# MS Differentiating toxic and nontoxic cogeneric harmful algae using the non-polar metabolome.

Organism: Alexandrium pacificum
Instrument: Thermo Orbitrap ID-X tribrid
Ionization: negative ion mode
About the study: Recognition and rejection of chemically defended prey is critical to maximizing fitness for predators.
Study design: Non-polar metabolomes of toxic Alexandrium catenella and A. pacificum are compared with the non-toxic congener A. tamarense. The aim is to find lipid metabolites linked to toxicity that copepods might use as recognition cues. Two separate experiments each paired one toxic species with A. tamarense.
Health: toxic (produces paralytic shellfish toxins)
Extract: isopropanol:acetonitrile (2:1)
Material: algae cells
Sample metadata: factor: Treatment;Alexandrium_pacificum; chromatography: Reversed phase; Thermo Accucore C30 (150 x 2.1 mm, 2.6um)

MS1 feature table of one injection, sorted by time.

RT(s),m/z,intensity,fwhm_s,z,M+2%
423,748.403,3.6e5,3,-,-
423,1185.783,3.2e5,3,1,-
423,959.902,2.0e5,20,-,-
423,654.604,9.8e5,3,1,-
424,1205.825,1.7e6,4,1,39
424,1028.791,5.7e5,3,1,-
424,831.818,6.5e5,3,-,-
424,1839.461,2.0e5,3,1,-
425,605.587,4.1e5,15,1,-
425,1083.832,2.0e5,8,-,-
425,1111.768,1.9e5,3,1,-
426,831.636,1.5e6,4,1,18
426,847.813,6.6e5,12,-,-
426,873.828,3.9e5,29,-,-
426,1034.789,3.8e5,3,1,-
426,675.629,3.6e5,16,1,-
426,745.744,2.7e5,11,-,-
427,829.802,7.0e5,8,1,-
427,818.806,5.8e5,13,1,-
427,649.650,3.6e5,13,-,-
427,1001.913,2.9e5,25,-,-
427,932.874,2.1e5,20,-,-
427,901.896,2.0e5,9,-,-
427,831.818,6.9e5,3,-,-
427,713.575,5.3e5,4,1,-
427,861.829,4.6e5,12,1,24
427,926.746,2.1e5,4,-,-
427,902.863,1.9e5,12,-,-
428,887.844,8.2e5,12,1,19
428,609.594,6.0e5,4,1,-
428,619.603,3.5e5,13,1,-
428,635.634,3.4e5,15,1,-
428,945.886,3.4e5,15,1,-
428,933.756,2.5e5,3,1,-
428,817.802,8.6e5,15,-,-
428,848.816,4.3e5,13,-,-
428,887.783,3.6e5,4,1,-
428,843.818,2.3e5,13,1,-
429,1068.822,1.2e6,4,1,40
429,1914.482,4.3e5,3,1,108
429,1913.480,2.2e5,3,-,-
429,761.767,4.2e5,11,1,-
429,1060.768,3.1e5,3,1,25
429,650.654,2.4e5,10,-,-
429,913.798,2.3e5,3,1,41
430,663.666,2.2e5,9,-,-
430,875.844,2.2e5,6,-,-
431,1565.931,2.3e5,3,1,56
432,901.860,2.9e5,23,-,-
432,955.725,2.4e5,7,1,-
432,875.844,2.3e5,14,-,-
433,981.741,2.8e5,6,1,-
433,922.402,7.1e5,4,1,12
433,1108.854,3.7e5,4,1,19
433,1988.499,2.0e5,4,1,-
433,1067.827,1.9e5,4,-,-
434,803.786,7.4e5,13,1,19
434,158.975,5.3e5,6,-,-
434,1465.900,2.0e5,4,1,37
435,591.608,2.0e5,13,1,-
438,1094.838,1.6e6,4,1,30
438,1082.838,4.7e5,4,1,29
438,1113.783,2.9e5,4,1,29
438,1056.822,2.2e5,4,-,-
439,773.776,5.6e5,14,1,-
439,1383.928,1.1e6,4,1,41
440,776.434,2.0e5,4,1,-
440,915.876,2.2e5,39,-,-
441,889.860,2.8e5,12,1,22
442,1096.853,2.9e5,4,1,39
442,878.746,2.3e5,3,1,-
442,871.849,2.6e5,13,1,-
443,929.891,3.6e5,14,1,-
443,831.818,8.9e5,14,1,25
443,859.849,4.2e5,16,1,-
443,1011.773,2.0e5,4,1,-
444,248.961,2.3e5,7,-,-
447,1547.998,1.2e6,6,1,56
448,1108.854,2.0e5,4,1,-
449,847.813,3.7e5,12,-,-
449,845.834,4.2e5,8,1,17
449,1453.931,1.9e5,4,1,84
450,801.807,1.6e6,12,1,19
450,1411.959,4.0e5,4,1,51
450,873.865,3.8e5,20,1,-
450,815.823,2.8e5,14,1,-
450,1588.085,2.8e5,4,1,43
450,904.762,2.2e5,4,1,-
452,880.741,2.7e5,4,1,-
453,950.433,4.7e5,5,1,12
453,1488.054,3.9e5,4,1,57
453,158.975,3.0e5,6,-,-
454,1514.069,4.7e5,4,1,45
457,1451.129,2.1e5,4,1,54
457,1477.145,4.9e5,4,1,46
458,906.777,2.7e5,4,1,-
458,1503.161,1.9e5,4,1,57
459,1435.993,4.5e5,4,1,60
459,1502.070,2.6e5,5,1,61
460,1540.085,3.4e5,4,1,53
461,1528.086,2.1e5,4,1,50
463,1439.991,3.3e5,3,1,43
463,1616.116,2.1e5,4,1,61
467,1516.085,1.6e6,4,1,49
467,844.858,3.2e5,16,1,-
467,1490.069,2.0e5,4,1,48
468,1542.101,2.9e5,6,1,64
470,843.854,5.3e5,16,-,-
473,978.464,2.1e5,3,1,-
474,299.099,4.2e5,233,-,-
475,1530.101,3.9e5,6,1,50
477,1519.192,1.9e5,5,1,48
481,1363.993,2.0e5,4,1,46
483,1544.116,3.4e5,4,1,56
486,885.901,2.2e5,17,-,-
495,345.104,2.2e5,102,-,-
510,943.761,1.6e6,4,1,19
527,452.923,2.7e5,19,-,-
528,316.948,3.6e5,56,-,-
534,180.973,2.7e5,25,-,-
534,248.961,8.8e5,77,-,-
538,384.935,3.0e5,23,-,-
542,520.911,2.1e5,18,-,-
549,452.923,3.1e5,21,-,-
593,291.008,1.9e5,46,-,-
603,405.017,2.1e5,79,-,-
604,593.082,2.9e5,56,-,-
614,373.010,2.3e5,201,-,-
622,455.014,2.0e5,73,-,-
622,423.007,2.1e5,94,-,-
658,578.868,4.0e5,76,-,-
694,510.882,3.5e5,85,-,-
694,374.906,2.3e5,87,-,-
696,442.894,3.0e5,86,-,-
699,646.856,3.4e5,77,-,-
701,714.844,3.3e5,72,-,-
702,782.831,3.4e5,36,-,-
702,850.819,2.6e5,24,-,-
702,918.806,1.9e5,12,-,-
704,724.872,1.4e6,8,1,-
704,860.848,9.0e5,7,1,8
704,341.004,2.2e5,8,-,-
704,355.019,2.2e5,7,-,-
704,1132.798,2.1e5,6,-,-
704,758.866,2.9e5,6,-,-
705,996.823,4.2e5,7,-,-
705,588.897,1.7e6,8,1,4
705,520.911,1.7e6,8,-,-
705,656.885,1.5e6,8,-,-
705,792.860,1.2e6,7,1,5
705,928.835,7.4e5,7,1,-
705,1064.810,4.0e5,6,1,-
705,826.854,2.1e5,6,-,-
706,452.923,1.5e6,9,-,-
707,384.935,1.2e6,8,1,-
707,316.948,1.1e6,8,1,-
707,248.961,9.9e5,8,-,-
707,690.879,2.3e5,7,-,-
707,180.973,2.9e5,9,-,-
711,158.975,9.2e5,8,-,-
